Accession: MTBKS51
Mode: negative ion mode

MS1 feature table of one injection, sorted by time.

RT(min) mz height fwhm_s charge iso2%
1.62 820.997 1.2e1 5 - -
1.62 773.031 1.2e1 5 - -
1.62 769.971 2.7e1 4 - -
1.62 428.945 2.1e1 5 - -
1.62 343.901 1.6e1 4 - -
1.62 792.073 8.1e0 4 - -
1.63 778.062 2.6e1 5 - -
1.64 290.984 2.9e1 7 - -
1.64 389.447 2.9e1 4 - -
1.64 1213.985 9.2e0 6 - -
1.65 227.027 2.6e1 3 - -
1.65 358.487 1.8e1 4 - -
1.66 511.988 3.8e1 4 - -
1.66 195.035 3.2e1 9 - -
1.66 221.898 1.5e1 5 - -
1.66 1196.024 1.5e1 5 - -
1.67 771.030 6.0e1 4 - -
1.67 1192.036 3.5e1 8 - -
1.67 440.940 3.1e1 3 - -
1.67 720.028 2.5e1 5 - -
1.67 1223.047 1.9e1 6 - -
1.67 376.861 1.5e1 5 - -
1.67 1189.016 3.9e1 5 - -
1.67 146.030 3.1e1 8 - -
1.67 161.987 3.1e1 7 - -
1.67 196.952 2.3e1 6 - -
1.67 750.016 2.1e1 3 - -
1.67 1193.015 1.6e1 6 1 -
1.67 827.978 1.6e1 4 - -
1.67 276.984 1.5e1 8 - -
1.67 1159.025 1.5e1 3 - -
1.67 566.032 7.1e0 4 - -
1.67 477.003 5.8e0 4 - -
1.68 515.946 4.8e1 5 - -
1.68 115.005 2.7e1 8 - -
1.68 390.522 1.9e1 3 - -
1.68 558.957 1.7e1 4 - -
1.68 748.053 1.3e1 4 - -
1.68 749.049 1.2e1 4 - -
1.68 241.010 1.0e1 5 - -
1.69 1219.052 4.5e1 6 - -
1.69 509.959 2.4e1 8 - -
1.69 1204.098 1.1e1 4 - -
1.69 128.934 1.1e1 6 - -
1.70 1220.037 6.1e1 6 1 70
1.70 538.922 5.0e1 4 1 -
1.70 266.890 4.7e1 6 - -
1.70 527.998 4.2e1 6 - -
1.70 290.987 3.1e1 4 - -
1.70 388.332 2.8e1 8 - -
1.70 308.083 1.8e1 3 - -
1.70 196.883 8.1e0 5 - -
1.70 446.939 7.1e0 4 - -
1.71 867.951 1.7e1 5 - -
1.71 376.867 1.2e1 5 - -
1.71 965.912 1.1e1 4 - -
1.71 162.899 1.0e1 5 - -
1.71 101.023 5.1e0 4 - -
1.72 135.972 4.9e1 14 - -
1.72 247.844 4.0e1 14 - -
1.72 355.884 2.1e1 3 - -
1.72 226.874 1.9e1 4 - -
1.72 697.130 1.8e1 4 - -
1.72 1242.006 1.4e1 5 - -
1.73 486.955 6.0e1 6 - -
1.73 429.997 2.1e1 5 - -
1.73 394.916 1.2e1 5 - -
1.73 227.029 1.1e1 3 - -
1.73 390.249 4.0e1 3 - -
1.73 570.907 1.0e1 3 - -
1.74 126.949 1.3e1 4 - -
1.78 144.066 6.1e0 3 - -
1.78 128.036 2.2e1 13 - -
1.78 102.059 6.1e0 5 - -
1.79 103.921 1.2e1 3 - -
1.79 344.030 1.0e1 3 - -
1.79 102.055 9.1e0 4 - -
1.80 565.035 2.9e1 5 - -
1.80 664.039 8.7e0 3 - -
1.81 633.183 2.1e1 5 - -
1.82 152.899 1.6e1 4 - -
1.82 172.062 1.4e1 5 - -
1.83 312.105 2.8e1 4 - -
1.84 120.999 1.0e1 5 - -
1.84 130.050 5.1e0 4 - -
1.84 331.953 3.0e1 3 - -
1.84 402.045 2.9e1 5 - -
1.84 134.990 9.1e0 2 - -
1.85 468.091 6.0e1 3 - -
1.85 352.008 5.6e1 3 - -
1.85 226.870 3.0e0 5 - -
1.86 1177.325 2.5e1 5 - -
1.86 306.077 2.2e1 6 - -
1.86 323.049 1.5e1 3 - -
1.86 134.868 4.1e0 5 - -
1.88 666.060 2.2e1 4 - -
1.88 163.038 1.4e1 4 - -
1.88 156.946 7.1e0 5 - -
1.88 112.990 4.1e0 4 - -
1.89 664.054 6.0e1 3 - -
1.89 344.036 5.8e1 3 - -
1.89 631.161 4.9e1 2 - -
1.89 389.035 3.0e1 5 - -
1.89 150.044 2.4e1 4 - -
1.89 566.054 1.1e1 4 - -
1.89 229.020 8.1e0 4 - -
1.90 650.101 8.1e0 4 - -
1.92 102.948 1.5e1 10 - -
1.92 117.932 8.1e0 4 - -
1.93 103.921 1.4e1 4 - -
1.95 911.238 1.5e1 4 - -
1.95 247.852 7.1e0 4 - -
1.96 390.032 1.7e1 6 - -
1.97 698.097 1.3e1 3 - -
1.97 306.077 1.2e1 9 - -
1.97 122.894 4.1e0 4 - -
1.98 764.193 4.9e1 4 - -
1.98 130.088 3.5e1 3 - -
1.99 179.050 8.1e0 5 - -
1.99 435.121 7.9e0 2 - -
2.00 386.061 3.3e1 4 - -
2.00 101.030 4.1e0 8 - -
2.00 160.898 4.1e0 3 - -
2.01 1242.378 4.1e0 3 - -
2.01 441.027 4.1e0 4 - -
2.02 103.919 1.3e1 4 - -
2.02 666.039 1.2e1 4 - -
2.02 401.998 5.1e0 3 - -
2.03 134.866 7.1e0 3 - -
2.04 133.052 2.8e1 3 - -
2.05 162.059 3.8e1 4 - -
2.05 186.026 1.9e1 4 - -
2.06 765.219 1.8e1 3 - -
2.06 101.941 4.2e0 7 - -
2.07 161.045 1.3e1 3 - -
2.10 116.928 1.7e1 3 - -
2.10 178.976 7.1e0 3 - -
2.11 647.192 8.1e0 4 - -
2.11 661.181 8.1e0 2 - -
2.11 118.994 5.1e0 6 - -
2.11 404.041 5.5e1 4 - -
2.11 152.902 1.6e1 3 - -
2.11 389.032 1.2e1 6 - -
2.13 134.988 7.1e0 12 - -
2.14 611.141 4.1e1 7 - -
2.16 685.162 2.7e1 4 - -
2.16 103.920 1.3e1 10 - -
2.16 665.062 6.1e0 4 - -
2.16 183.014 1.4e1 7 - -
2.16 535.081 9.1e0 4 - -
2.17 565.036 2.0e1 10 - -
2.17 779.244 1.9e1 2 - -
2.17 162.895 1.2e1 4 - -
2.18 102.949 2.1e1 13 - -
2.18 168.882 3.3e0 4 - -
2.20 116.927 1.3e1 6 - -
2.20 152.901 1.3e1 3 - -
2.20 696.147 8.1e0 4 - -
2.22 116.932 1.5e1 6 - -
2.22 521.167 4.8e1 3 - -
2.27 762.109 4.2e1 3 - -
2.27 700.947 1.4e1 4 - -
2.27 176.003 4.5e1 5 - -
2.27 787.022 4.5e1 7 - -
2.27 847.024 3.5e1 4 - -
2.27 376.334 3.2e1 3 - -
2.27 128.933 2.5e1 3 - -
2.27 866.972 2.4e1 5 - -
2.28 470.007 6.1e1 4 - -
2.28 1517.131 6.1e1 3 - -
2.28 1121.142 5.7e1 4 - -
2.28 145.052 5.6e1 4 - -
2.28 566.074 5.3e1 4 - -
2.28 1624.049 5.3e1 2 1 -
2.28 842.065 5.2e1 3 - -
2.28 1508.213 5.0e1 3 1 -
2.28 1918.180 3.9e1 3 - -
2.28 338.973 3.5e1 3 - -
2.28 101.025 3.2e1 5 - -
2.28 178.986 2.9e1 4 - -
2.28 864.998 2.5e1 4 - -
2.28 119.033 2.0e1 5 - -
2.29 802.009 6.1e1 6 - -
2.29 1158.088 5.9e1 4 - -
2.29 907.145 5.1e1 3 - -
2.29 163.061 3.7e1 4 - -
2.29 292.989 3.3e1 4 - -
2.29 375.957 3.2e1 4 - -
2.29 406.048 2.6e1 4 - -
2.29 115.022 1.8e1 3 - -
2.29 1567.088 1.7e1 3 - -
2.30 276.986 5.5e1 5 - -
2.30 376.730 2.9e1 4 - -
2.30 839.994 2.2e1 4 - -
2.31 792.136 3.9e1 6 - -
2.31 1269.061 2.8e1 5 - -
2.31 1256.024 2.1e1 4 - -
2.32 635.944 6.0e1 4 - -
2.32 388.043 4.4e1 8 - -
2.33 345.910 4.1e1 5 - -
